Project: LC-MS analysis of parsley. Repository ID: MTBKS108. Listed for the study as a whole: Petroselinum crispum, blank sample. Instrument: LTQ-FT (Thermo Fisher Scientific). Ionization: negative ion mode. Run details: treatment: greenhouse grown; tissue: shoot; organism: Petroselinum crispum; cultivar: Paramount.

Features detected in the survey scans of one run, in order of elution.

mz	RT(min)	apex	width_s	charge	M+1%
383.1021	34.54	3.0e4	26	1	22
689.2698	34.54	2.0e4	14	1	29
481.2293	34.58	9.0e4	14	1	19
343.1038	34.58	2.2e4	16	-	-
207.0335	34.58	1.8e4	35	-	-
657.2070	34.61	7.3e4	21	1	27
765.2460	34.61	4.5e4	16	1	37
837.2671	34.61	3.7e4	16	1	39
507.2088	34.61	3.0e4	18	1	22
487.1462	34.61	2.8e4	28	-	-
451.1825	34.61	2.4e4	26	1	15
907.3078	34.66	9.3e4	16	1	40
977.4075	34.66	3.3e4	14	1	41
833.2756	34.66	2.0e4	21	1	31
525.1832	34.69	1.9e4	14	-	-
665.1759	34.73	2.0e4	23	1	40
863.3774	34.73	2.0e4	14	1	44
503.1412	34.77	8.1e4	25	1	21
973.3760	34.77	3.3e4	12	1	44
414.1046	34.77	3.0e4	30	-	-
927.3721	34.77	2.7e4	16	1	56
367.1609	34.77	1.9e4	7	-	-
925.3559	34.81	5.7e4	14	1	33
443.1927	34.81	4.2e4	20	1	26
781.2778	34.81	2.6e4	12	1	25
491.1198	34.81	1.8e4	21	-	-
933.2874	34.85	2.1e4	18	1	52
871.3459	34.85	2.0e4	12	1	37
833.2359	34.88	6.9e4	18	1	37
889.3342	34.88	5.6e4	14	1	44
581.6089	34.88	2.5e4	16	-	-
941.3502	34.88	2.3e4	25	1	54
650.0303	34.88	2.3e4	13	-	-
526.2131	34.88	2.1e4	20	-	-
865.2992	34.88	1.9e4	18	1	47
613.9195	34.88	1.8e4	12	-	-
477.1619	34.92	8.5e4	22	1	22
985.3404	34.92	6.5e4	16	1	42
625.1989	34.92	3.4e4	30	-	-
791.2986	34.92	2.6e4	30	1	32
519.1361	34.96	6.2e4	30	1	21
475.1462	34.96	3.3e4	32	-	-
526.1878	34.96	2.7e4	16	-	-
1069.3057	35.00	6.6e4	18	1	56
641.1732	35.00	5.1e4	20	1	32
929.2337	35.00	3.0e4	25	1	39
581.5803	35.00	2.9e4	13	-	-
803.2624	35.00	2.5e4	21	1	37
649.9992	35.00	2.5e4	16	-	-
526.1932	35.00	2.2e4	13	-	-
736.6616	35.00	1.8e4	13	-	-
623.1622	35.03	7.2e4	20	1	33
1087.3159	35.03	5.6e4	18	1	60
435.1878	35.03	3.5e4	23	1	26
627.2147	35.03	3.0e4	30	1	29
787.2521	35.03	2.5e4	30	1	34
847.2526	35.03	2.2e4	20	1	38
769.2782	35.03	2.1e4	20	1	46
913.2601	35.03	1.8e4	25	1	51
965.3870	35.07	8.4e4	13	1	53
721.2568	35.07	4.5e4	16	1	30
581.5872	35.07	2.6e4	23	-	-
445.1442	35.07	2.5e4	20	-	-
650.0078	35.07	2.3e4	25	-	-
391.1979	35.07	2.0e4	26	-	-
613.8955	35.07	2.0e4	16	-	-
813.2809	35.07	1.9e4	26	-	-
891.2319	35.07	1.8e4	13	-	-
891.3040	35.07	1.8e4	20	1	37
949.3188	35.11	8.5e4	14	1	34
795.3321	35.11	4.1e4	16	1	41
565.2510	35.11	4.1e4	18	1	36
791.2618	35.11	2.3e4	21	1	36
823.2881	35.11	2.3e4	23	1	44
571.1313	35.11	2.0e4	16	-	-
927.3359	35.15	4.5e4	17	1	34
851.3558	35.15	4.2e4	21	1	40
451.2190	35.15	3.0e4	19	1	18
581.5713	35.15	2.5e4	12	-	-
775.2309	35.15	1.9e4	21	1	34
863.2829	35.19	6.5e4	16	1	50
1247.3547	35.19	3.1e4	12	1	44
395.1927	35.19	2.8e4	19	1	16
783.3659	35.19	2.2e4	14	1	35
849.3408	35.19	2.1e4	19	1	35
625.1414	35.19	1.8e4	19	1	34
653.2302	35.23	9.7e4	23	1	24
741.3548	35.23	8.8e4	10	1	31
797.3450	35.23	7.8e4	12	1	36
731.2617	35.23	2.7e4	14	1	29
829.3707	35.23	2.5e4	12	-	-
761.3456	35.23	2.1e4	12	-	-
939.3715	35.23	1.8e4	16	1	46
847.2147	35.27	8.3e4	14	1	33
405.1770	35.27	7.8e4	17	1	18
817.3345	35.27	5.4e4	16	1	37
801.2092	35.27	4.3e4	14	1	41
867.3139	35.27	2.6e4	16	1	54
899.3394	35.27	2.3e4	17	1	37
417.1405	35.31	9.3e4	14	1	21
503.1775	35.31	9.3e4	21	1	21
449.2032	35.31	3.4e4	16	1	24
703.2090	35.31	3.3e4	16	1	29
725.2147	35.31	3.2e4	30	1	37
735.2354	35.31	2.9e4	28	1	30
345.1194	35.31	2.7e4	17	1	20
391.1248	35.31	2.4e4	19	1	17
525.2193	35.31	2.2e4	39	-	-
577.2717	35.34	9.3e4	14	1	25
663.2142	35.34	5.9e4	19	1	29
329.0881	35.38	4.1e4	19	1	13
505.1932	35.38	2.3e4	19	1	25
295.1400	35.46	2.9e4	20	-	-
527.2351	35.46	2.3e4	21	1	31
585.1464	35.50	7.7e4	11	1	24
581.2456	35.54	2.6e4	16	1	31
745.2191	35.54	2.3e4	16	1	34
509.1880	35.54	1.9e4	21	1	22
645.2406	35.57	3.0e4	16	1	37
533.2455	35.57	2.8e4	16	1	18
609.2041	35.57	2.3e4	27	-	-
509.2245	35.61	4.7e4	13	1	20
763.3027	35.61	3.9e4	13	1	40
1133.3048	35.61	3.3e4	16	1	42
979.2936	35.61	2.6e4	16	1	45
377.1456	35.61	2.1e4	20	1	13
715.2454	35.61	2.1e4	13	1	42
847.2880	35.61	1.9e4	16	1	35
733.2560	35.61	1.8e4	16	1	28
641.1729	35.65	4.2e4	23	1	25
585.1830	35.65	3.3e4	18	1	21
341.0882	35.65	2.0e4	32	-	-
593.2091	35.65	1.9e4	23	1	29
677.2305	35.65	1.8e4	13	1	23
773.2903	35.68	9.5e4	16	1	37
881.3291	35.68	2.5e4	13	1	39
455.1959	35.68	2.4e4	18	-	-
650.0354	35.68	2.1e4	23	-	-
473.2064	35.72	6.3e4	16	1	14
519.2121	35.72	5.9e4	18	1	23
797.3485	35.72	3.4e4	16	1	31
650.0122	35.72	3.0e4	30	-	-
613.9014	35.72	2.4e4	30	-	-
965.3145	35.72	2.1e4	18	1	44
736.6787	35.72	2.0e4	34	-	-
552.5124	35.72	1.8e4	23	-	-
891.3167	35.76	8.8e4	14	1	40
711.3454	35.76	4.3e4	11	1	23
805.3138	35.76	3.7e4	14	1	45
581.5919	35.76	3.4e4	32	-	-
759.1993	35.76	3.4e4	25	1	31
526.2030	35.76	3.3e4	14	-	-
480.4472	35.76	2.5e4	18	-	-
417.0907	35.76	2.5e4	18	1	23
962.2549	35.76	2.3e4	38	-	-
1381.2295	35.76	2.2e4	16	-	-
873.1704	35.76	2.0e4	25	-	-
717.1693	35.76	1.9e4	21	1	30
690.6360	35.76	1.8e4	30	-	-
442.0117	35.76	1.8e4	23	-	-
1027.2569	35.80	9.6e4	16	1	50
1253.3287	35.80	6.0e4	14	1	54
851.2831	35.80	2.1e4	20	-	-
526.2208	35.80	2.0e4	21	-	-
933.2883	35.80	2.0e4	14	1	59
647.2771	35.84	7.4e4	18	1	21
909.2306	35.84	3.3e4	18	1	49
615.2510	35.84	1.9e4	18	1	30
417.0928	35.84	1.9e4	30	1	31
526.1930	35.84	1.8e4	12	-	-
913.3200	35.88	2.1e4	18	1	44
735.2715	35.88	2.0e4	16	1	40
841.2982	35.88	1.9e4	21	1	43
981.3102	35.88	1.8e4	18	1	44
665.2302	35.92	3.5e4	21	1	35
817.2407	35.92	2.7e4	18	1	39
526.2123	35.92	2.6e4	23	-	-
883.2143	35.92	2.3e4	23	1	54
541.2142	35.92	1.8e4	14	-	-
480.4544	35.92	1.8e4	40	-	-
941.3144	35.95	2.6e4	25	1	53
435.1877	35.95	2.2e4	18	-	-
725.2513	35.95	1.9e4	18	1	37
935.2303	35.99	8.7e4	13	1	40
517.1202	35.99	5.6e4	22	-	-
853.2978	35.99	5.4e4	18	1	37
481.1930	35.99	3.1e4	18	1	34
719.2407	35.99	2.8e4	20	1	34
761.2153	35.99	2.4e4	18	1	38
563.1621	35.99	1.8e4	31	1	28
887.3401	35.99	1.8e4	14	1	33
517.1566	36.03	7.5e4	22	1	22
923.3035	36.03	5.3e4	20	1	41
979.2571	36.07	6.3e4	11	1	44
1013.2773	36.07	5.9e4	15	1	51
957.3079	36.07	4.2e4	13	1	36
561.1463	36.10	9.4e4	24	1	25
883.2501	36.10	3.7e4	27	1	39
539.1984	36.14	8.9e4	20	1	24
655.1515	36.14	5.0e4	16	1	22
